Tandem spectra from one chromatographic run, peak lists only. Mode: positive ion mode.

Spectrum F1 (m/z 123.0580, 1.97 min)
80.0529/52%
87.9874/3%
95.0539/12%
96.0450/16%
97.0103/4%
123.0570/100%

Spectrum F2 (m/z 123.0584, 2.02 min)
78.0368/4%
80.0527/77%
96.0446/31%
99.0061/4%
102.9661/5%
123.0583/100%

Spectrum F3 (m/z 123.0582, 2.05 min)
78.0386/12%
80.0534/56%
93.0260/3%
96.0468/20%
97.0106/2%
97.0530/4%
99.0023/5%
123.0589/100%

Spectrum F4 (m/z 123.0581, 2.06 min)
78.0386/21%
80.0529/93%
95.0900/5%
96.0481/9%
97.0095/4%
97.0521/6%
99.0035/4%
123.0578/100%

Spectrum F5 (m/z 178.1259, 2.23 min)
91.0579/100%
92.0611/9%
93.0238/2%
95.0897/4%
119.0507/48%
120.0531/5%
135.1082/6%
178.1269/25%

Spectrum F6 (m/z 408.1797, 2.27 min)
81.0719/15%
84.0842/14%
86.0668/4%
86.0996/50%
98.9882/6%
104.1108/20%
110.0757/11%
112.0933/4%
120.0824/5%
124.0889/4%
125.0023/37%
126.1009/4%
162.0640/9%
167.0782/6%
177.0969/5%
184.0764/100%
185.0762/4%
408.1794/30%

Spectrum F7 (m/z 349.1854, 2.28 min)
80.0573/10%
86.1004/10%
105.0684/7%
106.0688/10%
110.0732/15%
111.0463/7%
114.0430/16%
117.0050/8%
129.1049/11%
136.0662/14%
142.0876/8%
148.0556/11%
165.0575/11%
192.0606/7%
207.1181/8%
249.1270/7%
347.1412/10%
349.1823/100%

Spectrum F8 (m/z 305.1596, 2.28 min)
85.0319/37%
88.0445/14%
93.0484/14%
93.0758/14%
95.0520/20%
95.0900/20%
99.0619/16%
120.0795/14%
121.0999/21%
130.0676/16%
133.0669/17%
157.0723/18%
161.0679/15%
168.1054/15%
180.1001/15%
186.0928/15%
287.1496/17%
305.1619/100%

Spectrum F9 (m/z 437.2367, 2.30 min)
84.0489/4%
84.0867/4%
86.0995/17%
93.0727/6%
98.9867/3%
104.1096/9%
107.0500/4%
110.0737/4%
113.0736/4%
120.0828/8%
125.0029/14%
129.0734/3%
184.0779/19%
185.0829/6%
295.1651/4%
296.1607/4%
404.1514/4%
437.2395/100%

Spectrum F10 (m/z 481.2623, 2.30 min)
84.0488/4%
84.0843/9%
86.0996/18%
87.1033/4%
102.0576/5%
104.1095/3%
110.0757/8%
111.0469/3%
120.0825/3%
125.0044/16%
129.0773/3%
130.0510/4%
143.0826/3%
155.0853/3%
171.0824/3%
184.0759/22%
224.1045/3%
481.2640/100%

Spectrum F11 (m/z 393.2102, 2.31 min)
81.0472/7%
81.0707/9%
83.0650/6%
84.0829/16%
91.0572/17%
95.0536/11%
110.0765/8%
122.0936/6%
129.1086/10%
151.0737/7%
152.0926/6%
154.0674/5%
169.0893/7%
200.1112/6%
268.1711/6%
270.1965/6%
309.1612/7%
393.2108/100%

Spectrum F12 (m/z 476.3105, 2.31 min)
79.0571/11%
83.0629/17%
84.0468/21%
84.0838/21%
86.0999/83%
89.0638/11%
93.0720/16%
97.0710/18%
98.9866/19%
104.1101/22%
110.0723/21%
125.0029/27%
129.0693/11%
129.1030/14%
132.1050/11%
133.0895/14%
152.0732/21%
184.0756/100%

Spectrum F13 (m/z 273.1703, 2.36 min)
79.0566/10%
81.0383/6%
81.0710/10%
83.0890/9%
85.0323/9%
91.0597/9%
118.0332/7%
119.0853/8%
125.0620/7%
133.0706/8%
135.0823/7%
159.0286/6%
161.0756/7%
167.0261/6%
177.0946/10%
184.0900/8%
271.1693/12%
273.1700/100%

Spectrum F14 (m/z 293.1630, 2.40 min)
79.0556/2%
83.0526/3%
91.0563/4%
94.0415/4%
96.0577/3%
105.0738/4%
110.0389/12%
119.0372/13%
121.0693/3%
121.1034/3%
123.0824/3%
136.0648/12%
137.0489/100%
138.0504/8%
249.1723/3%
291.1216/3%
291.1486/3%
293.1653/7%

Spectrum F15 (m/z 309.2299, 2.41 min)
79.0591/18%
80.0619/19%
85.0316/100%
92.0525/56%
93.0735/47%
105.0489/50%
105.0712/17%
114.0666/15%
122.0728/17%
133.0682/23%
137.0503/71%
138.0569/24%
141.0565/21%
143.0848/16%
144.1057/16%
149.0677/17%
163.0649/33%
204.1167/21%

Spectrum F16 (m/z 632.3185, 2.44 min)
79.0593/3%
81.0750/3%
84.0837/3%
86.0630/3%
86.0994/40%
87.1010/3%
95.0517/3%
97.0770/2%
98.9867/4%
104.1109/30%
125.0028/22%
184.0765/100%
185.0786/6%
321.1389/2%
614.3091/3%
630.3019/3%
632.3262/9%

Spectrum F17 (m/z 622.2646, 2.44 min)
79.0571/17%
84.0488/15%
84.0828/16%
86.1003/66%
91.0569/14%
92.0535/35%
98.9877/14%
104.1099/41%
105.0725/20%
107.0523/17%
108.0477/14%
125.0026/38%
156.0804/43%
173.0603/13%
184.0756/100%
245.1075/19%
311.0832/92%
312.0869/17%

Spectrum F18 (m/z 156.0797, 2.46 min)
81.0371/3%
81.0528/4%
82.0316/35%
92.0328/4%
92.0533/5%
95.0511/3%
95.0906/3%
98.0484/3%
99.0567/11%
101.0377/5%
110.0425/4%
111.0203/8%
113.0604/8%
124.0552/10%
140.0551/7%
141.0557/28%
142.0643/4%
156.0796/100%

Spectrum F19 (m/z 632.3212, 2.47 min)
86.0997/40%
92.0514/3%
98.9871/2%
104.1103/27%
108.0465/6%
125.0029/26%
143.0138/2%
156.0140/3%
156.0795/6%
184.0757/100%
185.0793/6%
209.0826/2%
256.1009/2%
311.0833/10%
323.1464/3%
630.3100/3%
632.3208/6%

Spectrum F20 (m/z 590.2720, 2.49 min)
79.0572/64%
81.0735/54%
86.0994/98%
91.0577/83%
93.0756/40%
95.0534/43%
98.9869/76%
104.1119/35%
105.0482/40%
105.0731/35%
117.0724/41%
121.1066/32%
123.0826/31%
125.0030/58%
129.0725/31%
133.0710/40%
133.1030/29%
184.0775/100%

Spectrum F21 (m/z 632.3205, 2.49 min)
86.0997/28%
98.9881/2%
104.1096/21%
110.0721/2%
125.0023/27%
181.0889/2%
184.0762/100%
185.0793/4%
632.3190/6%

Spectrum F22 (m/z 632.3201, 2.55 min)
81.0726/3%
86.0995/36%
87.0499/2%
98.9864/3%
104.1101/25%
123.0843/2%
125.0026/33%
184.0762/100%
185.0793/5%
193.0885/2%
222.0890/2%
256.0971/4%
258.1101/3%
632.3263/5%

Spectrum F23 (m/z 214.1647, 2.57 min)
75.0284/8%
76.0305/10%
77.0079/15%
79.0242/100%
91.0606/19%
93.0383/12%
95.0199/12%
95.0572/9%
95.0870/11%
105.0714/17%
109.0718/8%
117.0756/12%
120.9815/8%
121.1015/13%
123.0801/17%
135.1221/14%
191.1471/15%
209.1571/12%

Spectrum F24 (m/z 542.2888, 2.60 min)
79.0577/77%
82.0743/28%
91.0565/86%
93.0727/100%
98.9867/46%
105.0706/86%
107.0890/41%
117.0716/88%
125.0024/36%
129.0720/59%
145.1051/30%
173.1352/30%
181.0891/32%
184.0772/76%
187.0984/31%
368.1501/29%
383.2583/64%
524.2711/78%

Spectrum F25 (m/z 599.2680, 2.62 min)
83.0536/4%
86.0994/32%
98.9866/3%
101.0628/7%
104.1099/20%
111.0480/9%
125.0023/35%
129.0602/4%
184.0762/100%
185.0803/9%
187.1010/3%
245.1398/4%
355.1414/3%
413.1795/4%
453.2141/3%
554.2918/4%
555.2970/2%
599.2665/19%

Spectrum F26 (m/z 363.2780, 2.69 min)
75.0294/18%
79.0564/20%
93.0397/13%
105.0726/7%
109.0662/9%
119.0014/8%
119.0929/11%
121.0174/19%
137.0140/26%
153.0040/41%
155.0212/67%
157.0014/32%
171.0164/100%
172.0172/10%
172.9977/10%
173.0120/10%
193.0994/7%
363.2784/9%

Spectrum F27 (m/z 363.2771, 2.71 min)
75.0304/6%
79.0569/4%
81.0751/7%
105.0724/7%
107.0529/5%
107.0900/4%
117.0727/3%
119.0880/4%
121.0151/14%
123.0833/10%
137.0110/25%
139.0270/8%
153.0066/20%
155.0227/41%
157.0010/25%
171.0170/100%
172.0136/5%
251.1542/4%

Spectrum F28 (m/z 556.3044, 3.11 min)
79.0577/86%
81.0723/23%
91.0568/82%
92.0614/13%
93.0733/52%
95.0523/15%
95.0880/26%
105.0481/20%
105.0729/47%
117.0727/33%
119.0891/25%
129.0708/12%
131.0878/15%
133.1024/15%
145.1049/11%
415.2851/100%
416.2900/30%
556.3079/12%

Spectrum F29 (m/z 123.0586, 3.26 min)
80.0519/30%
81.0562/9%
96.0508/12%
97.8817/5%
123.0594/100%

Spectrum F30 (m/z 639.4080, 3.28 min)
81.0355/2%
83.0529/2%
86.0998/33%
98.9877/3%
104.1108/3%
111.0464/4%
125.0027/36%
184.0763/100%
185.0780/5%
186.0858/3%
341.3091/4%
497.3510/6%
553.2953/4%
639.4100/49%

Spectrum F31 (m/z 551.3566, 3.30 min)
83.0524/2%
83.0894/2%
86.0998/39%
98.9875/4%
104.1097/20%
111.0444/5%
125.0027/28%
126.0056/2%
127.0368/2%
142.0615/2%
156.0819/2%
184.0763/77%
185.0791/5%
186.0876/2%
199.0970/2%
465.2461/6%
466.2477/2%
551.3560/100%

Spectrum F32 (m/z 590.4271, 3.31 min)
85.1057/7%
86.0995/41%
87.0467/8%
89.0637/12%
91.0571/6%
95.0525/7%
95.0878/7%
98.9870/8%
111.0478/5%
119.0891/5%
121.0662/5%
125.0026/35%
143.0117/5%
165.0941/5%
184.0758/100%
247.2031/9%
509.2676/5%
590.4257/9%

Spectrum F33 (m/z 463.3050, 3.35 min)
82.0688/2%
84.0846/3%
89.0625/2%
98.0399/2%
98.9870/3%
111.0436/3%
125.0011/4%
127.0415/4%
156.0733/2%
184.0785/4%
199.0971/2%
294.3198/13%
295.3221/3%
312.3267/5%
337.1657/2%
377.1968/5%
448.3219/2%
463.3055/100%

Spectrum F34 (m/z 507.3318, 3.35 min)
86.0995/22%
87.1031/3%
89.0691/2%
91.0553/3%
95.0497/2%
98.9899/4%
104.1108/9%
125.0038/20%
127.0379/3%
142.0641/2%
155.0715/4%
171.0666/3%
184.0762/13%
240.1071/2%
379.2387/2%
381.1935/2%
421.2198/5%
507.3315/100%

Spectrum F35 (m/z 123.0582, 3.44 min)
78.0376/6%
79.0625/8%
80.0539/34%
106.0344/9%
107.0643/8%
123.0582/100%

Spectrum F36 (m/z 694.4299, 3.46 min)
79.0571/4%
81.0366/36%
86.1000/33%
91.0577/3%
107.0524/3%
121.0684/4%
125.0032/22%
135.0842/8%
184.0761/100%
185.0801/5%
237.1160/3%
310.3130/4%
341.3048/5%
503.3753/33%
504.3793/17%
505.3884/4%
644.3975/5%
645.3973/4%

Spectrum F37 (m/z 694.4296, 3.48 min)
79.0566/3%
81.0372/28%
81.0748/5%
86.0992/31%
91.0574/4%
95.0881/4%
98.9858/5%
121.0685/5%
125.0029/21%
135.0831/11%
184.0758/100%
185.0804/8%
310.3122/4%
341.3055/5%
439.3432/3%
503.3751/27%
504.3788/10%
644.3945/6%

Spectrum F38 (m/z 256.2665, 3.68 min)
75.0610/3%
79.0575/1%
81.0744/3%
88.0785/19%
93.0723/4%
95.0897/2%
97.1031/2%
100.0815/2%
102.0941/7%
116.1121/2%
120.0212/2%
139.1154/1%
142.1246/1%
169.1072/2%
170.0789/2%
213.1432/1%
256.2671/100%

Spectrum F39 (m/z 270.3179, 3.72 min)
82.0706/11%
86.1090/6%
95.0886/7%
111.0114/7%
133.1046/11%
138.9974/11%
155.0863/6%
199.9992/5%
270.3202/100%

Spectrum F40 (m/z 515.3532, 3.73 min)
81.0729/22%
83.0897/38%
86.1001/40%
102.0401/31%
109.1013/16%
114.0417/20%
120.0462/14%
121.1059/30%
125.0033/29%
132.0500/20%
142.0861/12%
237.2249/100%
261.1244/24%
308.2623/65%
385.2888/41%
386.2884/20%
497.3357/17%
498.3517/21%

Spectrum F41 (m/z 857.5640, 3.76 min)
86.0997/23%
87.1027/2%
125.0024/13%
184.0759/100%
185.0794/9%
854.5533/2%

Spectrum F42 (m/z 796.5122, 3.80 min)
86.0995/21%
91.0571/3%
125.0028/16%
184.0761/100%
185.0796/6%
796.5145/4%

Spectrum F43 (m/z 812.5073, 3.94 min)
79.0575/2%
86.0997/18%
125.0026/14%
184.0766/100%
185.0806/6%

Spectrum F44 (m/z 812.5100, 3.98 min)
79.0575/2%
81.0732/2%
86.0995/19%
104.1102/2%
125.0027/15%
184.0763/100%
185.0804/5%

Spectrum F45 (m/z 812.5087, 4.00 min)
86.0996/21%
125.0029/15%
184.0761/100%
185.0785/6%

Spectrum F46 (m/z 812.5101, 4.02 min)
79.0577/3%
86.0999/20%
91.0572/3%
98.9876/2%
125.0026/16%
184.0762/100%
185.0798/6%

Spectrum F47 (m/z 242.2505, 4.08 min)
81.0756/6%
83.0466/5%
84.0842/55%
85.1044/6%
91.0565/8%
95.0890/14%
96.0969/7%
98.0752/6%
130.0527/6%
130.1262/8%
131.0913/6%
186.0725/5%
224.2468/6%
225.2413/6%
242.2516/100%

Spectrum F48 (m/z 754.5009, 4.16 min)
86.0994/25%
104.1103/3%
125.0023/18%
184.0759/100%
185.0784/5%
754.5024/5%

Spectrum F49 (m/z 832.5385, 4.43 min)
86.0997/20%
93.0732/2%
125.0027/14%
184.0764/100%
185.0809/5%
341.3056/2%

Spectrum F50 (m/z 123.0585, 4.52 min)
78.0382/10%
80.0522/100%
80.0921/4%
81.0559/12%
123.0581/100%

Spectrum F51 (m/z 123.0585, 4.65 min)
78.0374/20%
80.0529/34%
96.0481/41%
102.9294/4%
123.0588/100%

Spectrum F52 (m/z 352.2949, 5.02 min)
79.0588/7%
81.0597/9%
81.0740/9%
82.0684/43%
86.0998/68%
87.1038/8%
91.0586/6%
95.0772/10%
96.0835/12%
98.9881/27%
104.1116/9%
105.0489/5%
116.9969/11%
125.0034/100%
143.0119/9%
184.0760/63%
185.0778/9%
264.2718/48%

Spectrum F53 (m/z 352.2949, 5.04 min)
79.0577/5%
81.0722/8%
82.0689/35%
86.1000/100%
87.1024/4%
93.0715/4%
94.0694/4%
95.0882/7%
96.0834/4%
98.9873/19%
104.1106/12%
105.0501/5%
125.0027/61%
143.0154/10%
184.0771/49%
256.2745/4%
264.2725/30%
265.2781/6%

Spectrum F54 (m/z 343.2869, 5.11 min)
77.9412/9%
79.0573/16%
80.0513/9%
82.0682/25%
86.0993/100%
87.1034/28%
91.0575/11%
93.0721/14%
97.1061/11%
98.9865/31%
105.0452/14%
125.0030/90%
182.0966/6%
184.0770/63%
185.0785/26%
192.1748/9%
264.2698/49%
341.3612/34%

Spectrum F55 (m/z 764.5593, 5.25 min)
79.0570/3%
81.0732/3%
86.0997/27%
91.0574/3%
93.0731/3%
95.0880/3%
105.0726/4%
125.0027/21%
184.0762/100%
185.0787/8%
621.4903/3%

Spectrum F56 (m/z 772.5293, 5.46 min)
79.0577/14%
81.0734/12%
86.1003/17%
91.0571/11%
93.0737/8%
95.0889/13%
98.9882/4%
105.0735/7%
117.0722/6%
119.0877/5%
125.0028/21%
133.1047/3%
145.1063/3%
184.0764/100%
185.0801/9%
385.2769/14%
386.2792/9%
772.5372/5%

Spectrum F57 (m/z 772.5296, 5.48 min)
79.0572/14%
81.0736/18%
86.0998/20%
91.0565/9%
93.0731/14%
95.0900/9%
98.9866/5%
107.0889/9%
117.0738/8%
119.0902/5%
125.0035/18%
129.0739/6%
131.0902/5%
184.0764/100%
185.0800/11%
385.2761/30%
386.2827/6%
388.2653/8%

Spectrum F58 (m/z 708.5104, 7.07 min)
147.1189/11%
184.0765/10%
251.0488/25%
327.0806/74%
328.0835/20%
383.1433/64%
384.1438/10%
439.2046/85%
440.2081/19%
495.2670/100%
496.2739/29%
551.3302/47%
552.3312/21%
607.3914/47%
608.3945/21%
663.4547/38%
664.4639/8%
708.5184/14%

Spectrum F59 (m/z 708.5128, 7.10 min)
147.1204/15%
251.0488/23%
307.1100/9%
327.0786/66%
328.0845/11%
383.1411/75%
384.1473/12%
439.2040/89%
440.2088/24%
495.2693/100%
496.2722/17%
551.3292/43%
552.3325/18%
607.3927/43%
608.3925/26%
663.4557/28%
664.4557/18%
708.5140/16%

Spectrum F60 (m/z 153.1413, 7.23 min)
84.0327/12%
96.0494/8%
96.0840/15%
153.1417/100%

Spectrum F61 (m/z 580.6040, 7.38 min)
81.0719/5%
83.0877/9%
86.0989/11%
88.0790/4%
95.0884/6%
98.1064/4%
125.0035/9%
184.0763/33%
240.2679/5%
266.2862/5%
268.3040/100%
269.3057/30%
312.3289/16%
313.3285/7%
326.3506/3%
562.6016/11%
563.6057/7%
580.6030/8%

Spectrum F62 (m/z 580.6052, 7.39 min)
81.0729/7%
83.0887/6%
85.1043/3%
86.0997/13%
95.0901/4%
97.1040/4%
102.0941/7%
125.0024/16%
184.0755/31%
185.0828/4%
268.3034/100%
269.3075/26%
286.3110/8%
312.3299/23%
313.3318/4%
562.5923/12%
563.5953/7%
580.6078/11%

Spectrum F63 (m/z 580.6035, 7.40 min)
81.0741/3%
86.0992/8%
96.0936/2%
97.1055/4%
102.0976/4%
104.1101/2%
125.0016/5%
184.0771/38%
240.2684/3%
268.3040/100%
269.3062/23%
286.3163/7%
312.3291/16%
313.3315/6%
314.3374/2%
562.5935/12%
577.5308/3%
580.6111/6%

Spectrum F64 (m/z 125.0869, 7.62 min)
81.0560/27%
83.0637/100%
84.0677/10%
107.0646/11%
125.0851/36%

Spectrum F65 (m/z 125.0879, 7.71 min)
81.0487/17%
83.0643/41%
84.0572/17%
100.9501/13%
107.0588/26%
123.0953/8%
125.0900/100%

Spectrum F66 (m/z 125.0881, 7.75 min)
83.0625/75%
84.0467/18%
84.0608/41%
96.0487/22%
107.0640/50%
116.9767/29%
117.0265/9%
125.0872/100%

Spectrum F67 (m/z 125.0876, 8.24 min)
82.0562/5%
83.0639/72%
84.0478/31%
84.0625/17%
107.0624/27%
125.0902/100%

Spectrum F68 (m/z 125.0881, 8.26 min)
83.0645/100%
97.0521/22%
106.0637/24%
107.0543/27%

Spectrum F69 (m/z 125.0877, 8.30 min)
83.0638/100%
84.0581/21%
107.0633/29%
123.0908/11%
125.0900/70%

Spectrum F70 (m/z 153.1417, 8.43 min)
82.0673/7%
92.0535/4%
97.0777/12%
98.0877/11%
107.0626/4%
108.0575/5%
111.0947/4%
124.0800/5%
124.0956/6%
125.1086/4%
136.0897/6%
137.0920/5%
153.1415/100%

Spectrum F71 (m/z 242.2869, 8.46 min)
85.1062/17%
129.0510/11%
130.0537/10%
132.0569/4%
145.0508/10%
152.0380/12%
161.0988/7%
162.0898/17%
168.0580/12%
169.0650/14%
202.1608/10%
242.2877/100%

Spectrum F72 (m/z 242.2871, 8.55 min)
75.0297/7%
102.0395/7%
129.0496/22%
130.0498/5%
131.0314/5%
159.0841/7%
162.1113/5%
170.0782/10%
186.2192/5%
242.2881/100%

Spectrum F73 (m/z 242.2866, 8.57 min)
81.0717/17%
97.0711/22%
107.0626/17%
107.0912/17%
111.0403/19%
113.0202/7%
115.0166/21%
120.0200/24%
129.0475/8%
145.0484/20%
154.1642/22%
160.1001/11%
197.0863/8%
201.1175/30%
213.1097/13%
223.1707/15%
242.2887/100%

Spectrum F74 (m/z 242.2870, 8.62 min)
79.0441/7%
85.1067/8%
95.0096/9%
129.0505/9%
135.1782/3%
182.0721/5%
242.2886/100%

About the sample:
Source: Mus musculus
MS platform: maXis
Material: heart tissue
Health: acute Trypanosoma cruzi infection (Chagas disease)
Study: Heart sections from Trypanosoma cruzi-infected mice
